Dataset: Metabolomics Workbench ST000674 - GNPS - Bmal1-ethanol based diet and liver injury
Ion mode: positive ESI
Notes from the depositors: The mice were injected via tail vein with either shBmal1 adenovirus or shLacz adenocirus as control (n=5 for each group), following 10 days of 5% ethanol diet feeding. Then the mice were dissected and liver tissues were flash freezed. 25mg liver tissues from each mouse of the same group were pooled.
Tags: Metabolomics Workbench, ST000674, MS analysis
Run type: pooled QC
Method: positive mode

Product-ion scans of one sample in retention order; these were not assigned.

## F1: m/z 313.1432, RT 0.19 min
313.1451: 51
239.0655: 13
205.0826: 29
149.0228: 100
91.0561: 68

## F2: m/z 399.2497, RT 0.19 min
399.2468: 64
338.9662: 100
299.1619: 25
256.9627: 31
199.0730: 15
180.9775: 6

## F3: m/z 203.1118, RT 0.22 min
203.1115: 95
186.1141: 10
161.9629: 5
161.0642: 5
151.0802: 4
143.0579: 100
143.0193: 56
128.9536: 4
102.0921: 11
101.9541: 14
101.0098: 72
82.9995: 74

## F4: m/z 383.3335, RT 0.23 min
383.3307: 100
325.2878: 5
322.9923: 9
322.9767: 2
301.1339: 2
295.1714: 2
282.1301: 3
260.9975: 3
256.9647: 2
218.9357: 2
218.9075: 3
174.9227: 6
172.9824: 10
157.1052: 2
130.9297: 5
112.9229: 3
81.0714: 2
59.0641: 2

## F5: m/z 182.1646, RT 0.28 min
165.0580: 14
164.1110: 10
164.0745: 100
149.0583: 9
147.0486: 17
141.0200: 6
140.0738: 10
136.1017: 9
136.0842: 9
123.0890: 20
122.0672: 21
120.0459: 7
119.0577: 18
119.0508: 6
101.1064: 24
99.0898: 20
92.0479: 11
84.0778: 22

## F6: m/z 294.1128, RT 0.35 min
277.1749: 5
276.0924: 100
234.0820: 37
221.1081: 6
206.0887: 26
161.0895: 6
160.0543: 5
117.0659: 8
114.0646: 11
103.0513: 48

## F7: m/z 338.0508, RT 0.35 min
338.0550: 6
336.0541: 5
321.2261: 7
321.0733: 5
285.0444: 19
283.0533: 11
232.0414: 5
230.0521: 8
194.0704: 14
179.0407: 100
177.0430: 95
105.0967: 7
88.0639: 17
73.0373: 7
71.0393: 14

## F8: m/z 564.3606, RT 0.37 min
564.3569: 100
547.3297: 29
546.2091: 3
505.1341: 1
504.2498: 5
504.1987: 3
503.3031: 3
482.2660: 2
459.2919: 2
445.2091: 1
177.1097: 3
133.0883: 5
89.0603: 4

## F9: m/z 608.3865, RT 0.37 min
608.3894: 100
591.3570: 28
549.1490: 4
548.2861: 5
548.1653: 3
548.1157: 5
548.0876: 3
526.2944: 3
526.2748: 6
468.7475: 5
444.6941: 3
427.9461: 2
244.9526: 6
177.1109: 3
150.9735: 3
133.0852: 7
114.8935: 3
112.8972: 5

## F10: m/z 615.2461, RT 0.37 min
615.2416: 100
597.2361: 32
569.2357: 4
537.2103: 5
532.9762: 9
524.2052: 9
509.2249: 2
450.9770: 12
315.1365: 9
314.9846: 3
301.1162: 5
299.1370: 3
297.1231: 8
287.1419: 4
287.0637: 4
286.9685: 7
284.9734: 5
227.1180: 3

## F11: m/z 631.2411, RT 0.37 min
631.2401: 100
613.2339: 5
595.2257: 8
549.0167: 7
548.9627: 10
532.9985: 6
532.9744: 6
530.9619: 10
513.2134: 23
466.9495: 10
448.9758: 10
303.0442: 6
302.9415: 18
299.1410: 34
286.9670: 8
284.9761: 13
276.9021: 6
112.8954: 5

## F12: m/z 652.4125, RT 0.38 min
652.4194: 10
570.8290: 12
554.8628: 85
496.8983: 9
472.8566: 56
456.8829: 43
398.9213: 9
332.8955: 8
316.9176: 21
308.8510: 11
300.9467: 16
292.8752: 100
276.9028: 16
268.8285: 8
234.9157: 11
218.9440: 15
136.9410: 18
112.8944: 27

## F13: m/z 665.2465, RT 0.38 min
647.2370: 100
629.2283: 42
605.2275: 38
566.9835: 47
566.9354: 94
564.9500: 60
480.9290: 62
443.1507: 44
332.8898: 38
318.9156: 53
316.9185: 77
315.1272: 69
294.8713: 51
292.8763: 69
276.9005: 50
234.9131: 55
220.9457: 40
136.9404: 73

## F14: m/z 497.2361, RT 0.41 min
497.2349: 100
414.8986: 6
398.9237: 29
332.8932: 15
316.9206: 82
300.9451: 22
234.9168: 39
218.9423: 55
136.9403: 83

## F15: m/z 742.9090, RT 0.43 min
742.9044: 100
644.9236: 16
594.8851: 8
578.9064: 27
562.9327: 65
546.9529: 10
496.8949: 10
480.9249: 45
464.9524: 30
398.9168: 10
382.9523: 14
332.8921: 8
316.9208: 38
300.9460: 40
284.9727: 11
234.9149: 16
218.9439: 21
136.9409: 16

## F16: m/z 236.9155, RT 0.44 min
236.9151: 53
176.8754: 9
138.9382: 100
136.9404: 49

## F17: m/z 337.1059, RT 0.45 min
337.1052: 100
292.9113: 2
292.8781: 8
278.9435: 2
255.1242: 2
254.9110: 3
238.9147: 16
236.9167: 21
194.8973: 4
192.9134: 3
178.8739: 7
176.8751: 11
172.9094: 4
156.9398: 2
140.9373: 5
138.9379: 33
136.9400: 7
96.9257: 3

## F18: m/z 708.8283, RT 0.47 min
648.7953: 8
610.8593: 25
586.7786: 7
453.1674: 100
447.0459: 6
427.1299: 24
426.1391: 14
425.1384: 79
332.8914: 11
323.1347: 5
316.9266: 8
234.9174: 14
176.8785: 6

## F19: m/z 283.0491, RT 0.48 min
283.0498: 100
241.1073: 2
178.9666: 1
163.0255: 1
162.9907: 1
133.0610: 2
119.0503: 3
114.9603: 4
102.9721: 3

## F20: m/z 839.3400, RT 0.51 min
839.3391: 12
453.1672: 100
425.1366: 38

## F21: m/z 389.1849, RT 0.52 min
389.1906: 100
371.1878: 2
344.9807: 2
329.0656: 5
291.1022: 3
269.1190: 6
240.9821: 2
209.0873: 3
201.0558: 4
165.0654: 4
122.0702: 8
121.0677: 6
107.0798: 8
106.0753: 23
105.0723: 43
93.0806: 3
93.0752: 3
80.0605: 2

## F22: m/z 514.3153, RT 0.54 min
514.3165: 100
512.6806: 1
497.3571: 1
454.1625: 1
415.2141: 12
281.1393: 2
135.0800: 2
119.0876: 6
100.1133: 13
99.0916: 1
83.0875: 1
55.0587: 1

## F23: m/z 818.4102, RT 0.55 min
818.4111: 22
432.2393: 46
415.2126: 100
404.2080: 14
387.1812: 27
281.1397: 6
119.0868: 11

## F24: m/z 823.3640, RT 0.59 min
823.3659: 28
437.1940: 100
409.1615: 25

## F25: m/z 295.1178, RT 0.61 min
295.1196: 44
277.2168: 45
235.1392: 4
229.0825: 4
162.0989: 7
151.0747: 6
149.0274: 4
133.0653: 100
127.0374: 5
107.0878: 6
105.0742: 5
97.0281: 8
91.0569: 7

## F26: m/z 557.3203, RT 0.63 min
557.3233: 70
497.1953: 27
453.1574: 10
437.1867: 9
363.1240: 6
229.0528: 6
143.1543: 24
143.1180: 100
143.0866: 4
119.0867: 5
84.0824: 5

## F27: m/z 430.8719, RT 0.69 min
415.2050: 100
413.2964: 35
413.2057: 63
396.1946: 27
395.2927: 44
367.3158: 9
320.9284: 8
320.9152: 40
318.9173: 24
297.1350: 61
279.1225: 86
208.9544: 6
133.0715: 23
133.0620: 64
120.1008: 29
119.0847: 58
107.0895: 14
98.9812: 16

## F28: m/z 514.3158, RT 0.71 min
514.3171: 100
454.1624: 4
415.2130: 13
281.1384: 2
135.0805: 2
119.0867: 7
100.1140: 15
99.0948: 1
83.0879: 1

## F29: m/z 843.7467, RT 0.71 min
473.2734: 58
455.1737: 80
455.1535: 10
453.1719: 86
432.2321: 49
429.3320: 19
429.2589: 19
429.2400: 65
428.2915: 19
416.2338: 29
415.2044: 100
119.0837: 17

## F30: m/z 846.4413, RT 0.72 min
846.4404: 14
432.2381: 39
415.2111: 100
281.1394: 10
135.0816: 4
119.0865: 12

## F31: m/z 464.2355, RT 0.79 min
447.2070: 100
391.1498: 10
353.1888: 12
297.1229: 6
165.0319: 7

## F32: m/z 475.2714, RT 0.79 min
458.2305: 22
430.2339: 28
416.2409: 18
416.2172: 100
415.2206: 7
415.2095: 18
311.0623: 8
282.1421: 20
281.1411: 9
161.1356: 9
147.0631: 10
135.0819: 15
134.1031: 15
133.1084: 8
120.0913: 36
119.0877: 65
60.0825: 10
59.0630: 59

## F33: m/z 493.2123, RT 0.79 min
493.2130: 72
476.2906: 5
451.1625: 100
433.1664: 5
433.1449: 11
432.8927: 8
395.1000: 30
387.1904: 17
377.0888: 21
339.0373: 6
331.1311: 33
321.0309: 4
175.0182: 5

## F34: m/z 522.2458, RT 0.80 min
505.2165: 5
449.1482: 100
393.0851: 42
337.0229: 13
260.9936: 5

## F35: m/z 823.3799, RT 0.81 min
823.3726: 41
455.1686: 4
453.1659: 4
438.1933: 5
437.1931: 100
409.1711: 35

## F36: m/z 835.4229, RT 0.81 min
835.4188: 57
437.1935: 22
421.2189: 100

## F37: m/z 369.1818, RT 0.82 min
369.1825: 70
313.1216: 100
257.0561: 12
227.0495: 4
175.0159: 9
173.0951: 6
145.1001: 4
83.0520: 11

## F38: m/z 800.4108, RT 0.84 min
800.4103: 25
432.2381: 24
415.2117: 100
386.2101: 24
369.1815: 46
313.1215: 10
281.1399: 5
119.0860: 8

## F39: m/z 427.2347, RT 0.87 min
427.2357: 100
410.1976: 5
391.3305: 4
133.0655: 4
119.0884: 1
59.0647: 21

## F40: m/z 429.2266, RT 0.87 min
429.2266: 100
369.1852: 38
313.1141: 27
149.1014: 6
133.1029: 27
119.0844: 40
115.0545: 5
105.0718: 4
59.0620: 2

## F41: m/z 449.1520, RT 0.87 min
449.1497: 95
393.0871: 100
337.0251: 39
260.9926: 13
147.1111: 4

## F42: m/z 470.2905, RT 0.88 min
470.2877: 100
453.3649: 15
453.3423: 8
435.3379: 10
434.3902: 2
417.3389: 15
389.3347: 4
327.1950: 10
285.1830: 3
215.2048: 4
185.0775: 1
184.0717: 6
119.0845: 5
102.1307: 13
74.0980: 22

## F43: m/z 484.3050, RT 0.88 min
484.3054: 100
467.3718: 17
449.3664: 10
449.3480: 3
449.3380: 2
431.3493: 16
425.0933: 3
413.3419: 14
403.3572: 12
395.3383: 3
389.3468: 4
251.1234: 2
119.0855: 2
100.1164: 5
88.1142: 42
88.0785: 3

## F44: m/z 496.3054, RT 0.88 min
496.3065: 100
479.3668: 2
443.3041: 3
438.1916: 8
437.1915: 29
436.1786: 6
434.1416: 2
397.2060: 4
197.1965: 2
119.0860: 4
100.1143: 14
83.0913: 2

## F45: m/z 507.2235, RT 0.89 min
451.1646: 100
433.1629: 19
395.0966: 37
387.1919: 7
377.1144: 5
377.0815: 9
339.2640: 10
339.2503: 25
339.0396: 9
331.1319: 44
227.1357: 7
175.0140: 5

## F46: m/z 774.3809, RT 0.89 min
714.1479: 18
432.2363: 37
415.2379: 8
415.2106: 100
360.1819: 10
343.1549: 23
281.1382: 12
163.0757: 17
119.0872: 13

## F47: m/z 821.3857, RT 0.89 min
821.3822: 37
453.1668: 15
437.1945: 100
407.1842: 86

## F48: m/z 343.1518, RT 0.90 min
227.0504: 4
163.0760: 100
105.0348: 28

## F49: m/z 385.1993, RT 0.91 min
385.1979: 17
251.1269: 40
133.0644: 100
88.1172: 4

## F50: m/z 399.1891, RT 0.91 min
399.1937: 77
343.1314: 100
338.9724: 24
287.0696: 31
227.0458: 17
129.0701: 5
119.0872: 12
83.0531: 10

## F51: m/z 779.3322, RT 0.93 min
437.1944: 100
365.2078: 9
365.1383: 94

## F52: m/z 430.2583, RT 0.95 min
430.2590: 100
413.2178: 4
413.1930: 18
395.3084: 3
395.1877: 7
385.1984: 9
279.1277: 5
263.1306: 3
251.1274: 69
133.0851: 4
133.0650: 79
119.0880: 5
105.0695: 4
88.1136: 29

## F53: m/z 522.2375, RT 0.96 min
522.2383: 20
505.2165: 17
449.1484: 100
393.0861: 35
337.0262: 12
260.9915: 5

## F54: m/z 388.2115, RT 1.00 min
388.2065: 62
371.2007: 100
315.1350: 51
237.1467: 5
231.0780: 6
185.1335: 12
180.9766: 4
175.1055: 4
175.0132: 25
173.1316: 8
173.0981: 7
163.0797: 5
159.1154: 4
157.0993: 13
151.0790: 5
133.0651: 7
88.1159: 6

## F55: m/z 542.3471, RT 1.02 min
525.1790: 20
524.3142: 33
469.1184: 10
230.2479: 62
184.0730: 100
125.0003: 5
104.1076: 16

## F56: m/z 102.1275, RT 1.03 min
102.1300: 94
74.1005: 6
60.0856: 14
60.0482: 100
58.0675: 8

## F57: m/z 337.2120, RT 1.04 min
337.2146: 100
319.2707: 1
254.1505: 3
254.0594: 2
236.1377: 1
216.9510: 2
216.9384: 2
187.1129: 6
159.1181: 1
133.0645: 4
105.0757: 1
77.0400: 1
59.0643: 17

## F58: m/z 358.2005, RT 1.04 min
358.2007: 100
341.0933: 64
313.1435: 35
256.9654: 9
205.0864: 12
167.0971: 3
152.0641: 3
149.0252: 18
91.0566: 9

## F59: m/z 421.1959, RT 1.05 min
421.1978: 100
361.0413: 3
338.9562: 1
326.0492: 1
313.9978: 4
257.0286: 2
256.9664: 4
254.9049: 1

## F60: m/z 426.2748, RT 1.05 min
426.2714: 100
409.2074: 8
160.1176: 10
159.1133: 27
151.0758: 7
114.0911: 2
88.1136: 44

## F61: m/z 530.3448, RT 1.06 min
530.3371: 100
513.4194: 28
495.3977: 13
477.3926: 13
474.1491: 13
473.1495: 15
457.2608: 6
373.2363: 6
317.2668: 13
301.1529: 3
299.2504: 3
281.2491: 16
281.2317: 5
279.2257: 10
184.0781: 4
132.1343: 5
88.1149: 14
74.1016: 3

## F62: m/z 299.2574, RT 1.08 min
281.2738: 8
281.2509: 100
263.2403: 40
253.2554: 7
243.1727: 10
243.0665: 34
226.1596: 9
208.0926: 9
187.0020: 96
180.9762: 8
151.0237: 8
130.9373: 45
97.1035: 8
96.9509: 20
95.0864: 14
81.0679: 8
67.0557: 8
57.0756: 7

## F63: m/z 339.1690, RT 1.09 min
339.1709: 58
283.1114: 100
279.1096: 12
256.9671: 8
227.0426: 38
219.0664: 5
219.0522: 5
219.0201: 19
159.0304: 7
158.9952: 51
129.0741: 15
128.0575: 4
127.0535: 6
98.9752: 20

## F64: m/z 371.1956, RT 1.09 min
371.1940: 100
353.2379: 7
268.2622: 5
157.1016: 6
59.0635: 95

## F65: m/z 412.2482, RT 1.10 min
412.2517: 100
395.3147: 19
377.3066: 36
359.2849: 24
352.1842: 4
245.1168: 18
199.1041: 4
184.0873: 4
133.0728: 3
133.0641: 11
100.1128: 75
88.1106: 6
74.0979: 3

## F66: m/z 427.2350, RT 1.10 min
427.2336: 100
410.3213: 9
392.2611: 9
366.9678: 4
344.9863: 2
262.9726: 13
119.0873: 5
59.0874: 4
59.0636: 29

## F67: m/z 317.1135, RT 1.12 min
317.1158: 100
300.2672: 7
282.2520: 29
264.2421: 3
256.9644: 48
197.0462: 4
196.9521: 3
196.9159: 8
161.1269: 4
152.9247: 4
141.0641: 2
98.9752: 4
95.0894: 6

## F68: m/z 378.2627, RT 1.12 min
378.2590: 100
361.2327: 2
361.2153: 2
361.1925: 7
329.2328: 5
325.2243: 18
318.0206: 9
276.9247: 9
257.9699: 36
256.9620: 25
238.9762: 4
186.9652: 11
129.0168: 7
100.1129: 58
83.0934: 5
83.0834: 8

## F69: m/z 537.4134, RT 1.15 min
537.4077: 44
520.4103: 8
520.2372: 100
519.3969: 8
502.3881: 10
484.3842: 7
483.3689: 7
477.2767: 13
450.1620: 7
450.1443: 23
449.1464: 6
406.3000: 23
394.0938: 9
393.0922: 16
279.1298: 7
185.1152: 13
106.0761: 8
105.0720: 16

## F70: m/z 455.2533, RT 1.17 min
455.2553: 100
438.3385: 2
437.3595: 4
401.3530: 8
119.0847: 13
59.0639: 43

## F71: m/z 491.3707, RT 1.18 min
491.3727: 100
473.3651: 23
455.3499: 4
446.2072: 2
432.2166: 15
377.2615: 7
375.3217: 1
327.1231: 4
184.0759: 7
146.9820: 2
59.0635: 1

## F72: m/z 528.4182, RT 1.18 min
528.4258: 40
511.3953: 100
510.2971: 8
493.3896: 61
475.3695: 42
457.3698: 21
447.3678: 10
439.3438: 10
415.2099: 15
387.2793: 39
379.2874: 9
371.2260: 16
345.2784: 9
335.2783: 9
279.2328: 10
250.1744: 17
197.1581: 8
119.0936: 11

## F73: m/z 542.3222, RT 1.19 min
542.3207: 100
525.1772: 15
524.3154: 1
483.2486: 24
371.2280: 1
337.2724: 7
337.0183: 1
184.0744: 4
146.9812: 6
104.1088: 1

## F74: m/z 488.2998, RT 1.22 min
488.2979: 100
471.3324: 6
471.2717: 25
425.2289: 8
415.2105: 25
383.1822: 6
309.1700: 21
291.1574: 10
249.1114: 50
233.1204: 5
231.1007: 18
177.1287: 5
141.0948: 6
135.0818: 9
133.0639: 38
129.0530: 4
119.0849: 23
74.0986: 5
